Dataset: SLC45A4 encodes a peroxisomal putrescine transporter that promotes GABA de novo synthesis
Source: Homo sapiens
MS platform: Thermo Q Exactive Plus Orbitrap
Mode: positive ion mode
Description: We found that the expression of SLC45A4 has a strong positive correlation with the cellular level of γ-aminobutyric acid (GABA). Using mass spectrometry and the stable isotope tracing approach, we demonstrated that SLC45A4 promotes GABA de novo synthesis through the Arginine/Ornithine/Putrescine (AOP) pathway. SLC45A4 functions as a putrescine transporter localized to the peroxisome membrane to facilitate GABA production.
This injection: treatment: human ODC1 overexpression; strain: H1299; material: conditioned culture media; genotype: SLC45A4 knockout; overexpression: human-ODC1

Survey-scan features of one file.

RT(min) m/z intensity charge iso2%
4.53 243.065 5.9e4 - -
4.53 400.254 5.7e4 - -
4.53 680.480 5.6e4 - -
4.53 293.196 5.5e4 - -
4.53 168.138 5.1e4 - -
4.53 284.295 5.0e4 - -
4.53 169.977 4.5e4 - -
4.53 156.139 1.7e5 - -
4.53 328.197 1.6e5 - -
4.53 244.191 1.0e5 - -
4.53 284.186 9.6e4 - -
4.53 237.144 9.2e4 - -
4.53 226.144 8.3e4 - -
4.53 202.144 6.6e4 - -
4.53 266.175 6.2e4 - -
4.53 363.228 6.2e4 - -
4.53 174.149 5.9e4 - -
4.53 254.124 5.7e4 - -
4.53 295.159 5.6e4 - -
4.53 175.108 5.5e4 - -
4.53 267.196 5.0e4 - -
4.53 245.063 4.9e4 - -
4.53 241.148 4.5e4 - -
4.54 253.128 2.7e5 - -
4.54 209.129 6.6e4 - -
4.54 183.102 6.3e4 - -
4.54 184.133 5.5e4 - -
4.54 278.212 5.4e4 - -
4.54 280.175 5.2e4 - -
4.54 227.176 4.6e4 - -
4.54 252.144 1.4e5 - -
4.54 135.003 9.9e4 - -
4.54 222.149 6.2e4 - -
4.54 88.040 5.7e4 - -
4.54 228.196 5.4e4 - -
4.54 266.160 4.7e4 - -
4.54 97.065 4.6e4 - -
4.55 148.097 1.6e5 - -
4.55 200.128 1.2e5 - -
4.55 84.056 8.0e4 - -
4.55 183.077 6.0e4 - -
4.55 219.175 5.1e4 - -
4.55 174.113 4.7e4 - -
4.55 197.129 4.7e4 - -
4.55 167.107 4.6e4 - -
4.55 153.077 4.6e4 - -
4.55 183.113 4.4e4 - -
4.56 198.186 6.6e4 - -
4.56 186.113 6.1e4 - -
4.56 129.019 5.9e4 - -
4.56 198.149 5.6e4 - -
4.57 193.108 5.3e4 - -
4.57 90.056 5.1e4 - -
4.57 379.070 8.1e4 - -
4.57 253.191 5.0e4 - -
4.58 357.088 2.6e5 1 -
4.58 206.139 1.2e5 - -
4.58 338.106 1.1e5 - -
4.59 564.891 3.2e5 1 -
4.59 523.863 2.5e5 - -
4.59 538.896 1.4e5 - -
4.59 543.901 1.3e5 - -
4.59 581.919 8.8e4 - -
4.59 586.907 7.6e4 - -
4.59 610.932 6.5e4 - -
4.59 153.103 6.4e4 - -
4.59 584.918 6.1e4 - -
4.59 323.197 5.6e4 - -
4.59 488.395 4.9e4 - -
4.59 614.939 3.1e5 - -
4.59 583.896 2.6e5 - -
4.59 600.923 2.4e5 - -
4.59 576.911 2.2e5 - -
4.59 526.875 2.0e5 - -
4.59 588.959 1.6e5 - -
4.59 595.935 1.5e5 - -
4.59 574.913 8.6e4 - -
4.59 550.914 8.5e4 - -
4.59 591.938 8.5e4 - -
4.59 289.101 6.8e4 - -
4.59 550.875 5.8e4 - -
4.59 619.883 5.6e4 - -
4.60 172.097 4.8e4 - -
4.60 178.108 4.5e4 - -
4.60 415.278 6.5e4 - -
4.60 496.305 5.8e4 - -
4.60 606.871 5.1e4 - -
4.62 175.097 4.8e4 - -
4.62 187.058 1.0e5 - -
4.62 160.097 5.9e4 - -
4.62 276.003 5.0e4 - -
4.64 388.212 4.9e4 - -
4.65 523.863 1.4e5 - -
4.65 538.897 7.1e4 - -
4.65 577.913 5.7e4 - -
4.65 234.170 5.5e4 - -
4.65 586.908 5.1e4 - -
4.65 657.945 5.0e4 - -
4.66 595.913 4.9e4 - -
4.66 182.139 4.6e4 - -
4.71 576.911 3.1e5 - -
4.71 595.935 2.4e5 - -
4.71 564.891 2.1e5 - -
4.71 600.923 2.1e5 - -
4.71 588.959 1.7e5 - -
4.71 104.053 1.4e5 - -
4.71 574.912 1.2e5 - -
4.71 591.938 1.0e5 - -
4.71 550.915 1.0e5 - -
4.71 242.100 9.3e4 - -
4.71 148.043 8.5e4 - -
4.71 526.875 6.6e4 - -
4.71 478.861 5.9e4 - -
4.71 573.912 5.0e4 - -
4.71 657.944 4.7e4 - -
4.72 583.896 2.1e5 - -
4.72 226.129 1.8e5 - -
4.72 581.919 8.7e4 - -
4.72 593.938 6.8e4 - -
4.72 595.914 6.4e4 - -
4.72 504.338 4.4e4 - -
4.72 437.291 4.6e4 - -
4.74 220.118 1.6e5 - -
4.74 420.279 1.5e5 - -
4.75 102.038 1.2e5 - -
4.75 397.081 4.7e4 - -
4.75 457.304 4.8e4 - -
4.77 538.880 3.0e5 1 -
4.77 574.912 1.1e5 - -
4.77 591.938 1.1e5 - -
4.77 612.941 9.0e4 - -
4.77 166.054 7.5e4 - -
4.77 567.942 6.9e4 - -
4.77 610.932 5.8e4 - -
4.77 593.938 5.2e4 - -
4.77 573.912 4.6e4 - -
4.78 401.207 1.7e5 1 -
4.78 307.111 9.5e4 - -
4.78 309.127 6.9e4 - -
4.78 229.987 5.2e4 - -
4.78 376.102 6.8e4 - -
4.80 227.992 1.1e5 - -
4.81 133.983 1.6e5 - -
4.82 144.102 1.9e5 - -
4.85 597.913 3.1e5 1 -
4.85 540.891 2.3e5 1 -
4.85 535.884 1.7e5 - -
4.85 576.911 1.5e5 - -
4.85 557.917 1.3e5 - -
4.85 595.936 9.8e4 - -
4.85 588.959 8.9e4 - -
4.85 591.938 7.7e4 - -
4.85 574.912 7.2e4 - -
4.85 550.914 6.7e4 - -
4.85 612.942 4.8e4 - -
4.85 610.932 4.7e4 - -
4.85 615.941 6.4e4 - -
4.85 523.863 5.3e4 - -
4.87 177.143 4.6e4 - -
4.91 574.912 9.1e4 - -
4.91 610.932 5.5e4 - -
4.91 140.068 5.1e4 - -
4.91 591.938 7.2e4 - -
4.91 612.942 4.9e4 - -
4.95 588.959 1.4e5 - -
4.95 595.913 5.7e4 - -
4.96 535.884 2.9e5 - -
4.96 540.890 2.9e5 - -
4.96 576.911 2.5e5 - -
4.96 557.917 1.9e5 - -
4.96 595.935 1.4e5 - -
4.96 583.896 9.4e4 - -
4.96 564.890 9.3e4 - -
4.96 550.914 8.0e4 - -
4.96 264.061 9.3e4 - -
5.01 247.034 9.8e4 - -
5.02 265.177 1.3e5 - -
5.04 535.884 2.3e5 - -
5.04 576.911 2.3e5 - -
5.04 540.890 1.8e5 - -
5.04 595.935 1.6e5 - -
5.04 557.917 1.3e5 - -
5.04 588.959 1.1e5 - -
5.04 564.890 7.8e4 - -
5.04 574.912 7.6e4 - -
5.04 550.914 7.4e4 - -
5.04 612.942 6.9e4 - -
5.04 583.896 6.4e4 - -
5.04 619.882 6.1e4 - -
5.04 595.913 6.0e4 - -
5.04 600.923 5.9e4 - -
5.04 610.932 5.0e4 - -
5.04 680.480 4.6e4 - -
5.04 242.023 4.6e4 - -
5.04 523.863 4.4e4 - -
5.05 249.050 1.6e5 - -
5.05 127.123 4.6e4 - -
5.06 167.049 4.5e4 - -
5.07 201.976 5.4e4 - -
5.08 139.050 2.0e5 - -
